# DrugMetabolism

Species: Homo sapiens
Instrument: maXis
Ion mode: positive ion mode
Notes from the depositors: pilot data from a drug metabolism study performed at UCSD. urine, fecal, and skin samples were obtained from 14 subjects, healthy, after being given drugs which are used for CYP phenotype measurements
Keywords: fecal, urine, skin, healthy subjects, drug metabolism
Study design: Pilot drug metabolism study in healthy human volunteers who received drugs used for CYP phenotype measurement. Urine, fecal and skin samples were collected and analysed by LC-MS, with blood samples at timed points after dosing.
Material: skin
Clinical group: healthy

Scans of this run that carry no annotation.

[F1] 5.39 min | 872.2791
872.278 : 1000
868.608 : 176
133.083 : 140
89.055 : 69
869.599 : 66
309.191 : 48
188.105 : 46
221.135 : 43
828.504 : 42
870.632 : 40
380.283 : 40
166.088 : 39
177.113 : 36
868.502 : 36

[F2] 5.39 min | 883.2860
883.285 : 1000
839.504 : 148
133.082 : 136
839.251 : 120
839.006 : 90
190.120 : 85
177.107 : 64
861.521 : 62
880.576 : 62
840.276 : 55
840.014 : 54
221.136 : 53
850.251 : 53
89.054 : 43

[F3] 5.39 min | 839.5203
839.510 : 1000
133.084 : 117
837.762 : 106
838.017 : 105
221.137 : 104
89.056 : 94
177.110 : 89
212.131 : 55
837.541 : 55
210.117 : 51
377.211 : 48
166.091 : 45
117.088 : 44
232.130 : 44

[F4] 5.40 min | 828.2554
828.253 : 1000
824.575 : 223
177.110 : 104
825.575 : 91
89.055 : 72
133.083 : 72
221.136 : 47
146.091 : 45
190.120 : 38
210.115 : 37
188.107 : 37
826.591 : 33
232.132 : 32
824.925 : 30

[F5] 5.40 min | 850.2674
850.264 : 1000
806.497 : 94
847.549 : 80
188.101 : 75
847.794 : 65
133.082 : 59
848.589 : 56
177.114 : 50
124.077 : 49
221.139 : 44
377.209 : 41
232.129 : 39
806.236 : 38
358.271 : 38

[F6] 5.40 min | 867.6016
867.599 : 1000
828.501 : 121
828.246 : 81
865.517 : 65
863.588 : 63
133.083 : 59
828.757 : 54
551.314 : 46
829.009 : 45
552.318 : 41
177.112 : 38
865.008 : 38
829.258 : 35
863.497 : 34

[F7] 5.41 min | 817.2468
817.248 : 1000
177.111 : 80
133.082 : 67
89.055 : 65
815.018 : 42
815.530 : 29
815.276 : 28
117.088 : 28
265.149 : 26
254.148 : 25
814.527 : 23
501.342 : 20
813.563 : 20
199.124 : 20

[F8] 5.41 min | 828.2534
828.253 : 1000
824.578 : 646
825.578 : 277
826.753 : 106
177.108 : 75
817.237 : 58
279.822 : 54
89.056 : 52
133.082 : 51
826.515 : 48
826.583 : 47
210.114 : 43
166.090 : 42
515.263 : 37

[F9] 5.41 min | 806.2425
806.241 : 1000
89.055 : 108
133.084 : 104
124.079 : 69
802.899 : 68
803.513 : 64
232.131 : 61
177.111 : 59
166.092 : 44
102.063 : 41
210.113 : 37
804.535 : 32
188.104 : 29
221.128 : 26

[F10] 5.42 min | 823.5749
823.573 : 1000
133.083 : 98
821.500 : 58
820.486 : 51
821.222 : 47
177.111 : 45
89.056 : 40
820.994 : 40
221.140 : 38
820.588 : 37
806.491 : 34
805.986 : 27
232.127 : 25
819.503 : 25

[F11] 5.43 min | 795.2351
795.233 : 1000
177.111 : 57
188.103 : 42
793.534 : 41
124.078 : 38
133.083 : 37
89.055 : 34
792.499 : 32
265.156 : 28
210.113 : 26
791.494 : 26
102.062 : 25
793.003 : 24
221.140 : 24

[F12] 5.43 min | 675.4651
675.464 : 1000
673.437 : 93
672.435 : 83
672.468 : 72
673.488 : 68
89.055 : 60
672.938 : 49
133.081 : 38
177.109 : 36
672.522 : 25
671.476 : 25
144.069 : 19
188.105 : 15
117.087 : 13
